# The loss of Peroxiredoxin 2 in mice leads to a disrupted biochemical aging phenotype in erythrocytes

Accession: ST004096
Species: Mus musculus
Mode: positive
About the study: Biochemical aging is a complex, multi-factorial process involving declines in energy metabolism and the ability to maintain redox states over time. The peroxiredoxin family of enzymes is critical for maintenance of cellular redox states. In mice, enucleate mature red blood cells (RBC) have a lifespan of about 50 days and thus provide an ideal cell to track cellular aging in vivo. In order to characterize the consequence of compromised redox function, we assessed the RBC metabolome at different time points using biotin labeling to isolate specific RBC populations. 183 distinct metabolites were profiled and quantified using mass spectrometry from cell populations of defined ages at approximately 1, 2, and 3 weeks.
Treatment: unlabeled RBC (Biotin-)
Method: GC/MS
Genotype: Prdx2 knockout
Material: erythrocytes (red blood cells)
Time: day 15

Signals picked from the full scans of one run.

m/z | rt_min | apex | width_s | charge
206.2 | 16.48 | 4.2e5 | 6 | -
206.4 | 16.72 | 3.7e5 | 6 | -
280.7 | 16.77 | 3.3e5 | 1 | -
206.6 | 16.90 | 6.6e5 | 2 | -
206.2 | 16.95 | 3.1e5 | 2 | -
206.3 | 16.98 | 3.3e5 | 1 | -
280.7 | 16.98 | 3.1e5 | 1 | -
206.3 | 17.05 | 3.2e5 | 2 | -
206.2 | 17.12 | 4.3e5 | 2 | -
147.1 | 17.29 | 4.8e5 | 48 | -
280.7 | 17.31 | 3.3e5 | 1 | -
205.9 | 17.32 | 3.0e5 | 3 | -
206.2 | 17.33 | 3.0e5 | 3 | -
311.4 | 17.40 | 4.0e5 | 2 | -
206.4 | 17.47 | 3.6e5 | 3 | -
340.8 | 17.50 | 3.4e5 | 1 | -
206.4 | 17.59 | 4.4e5 | 2 | -
147.1 | 17.71 | 4.3e5 | 26 | -
72.5 | 17.80 | 3.6e5 | 1 | -
206.3 | 17.84 | 4.3e5 | 2 | -
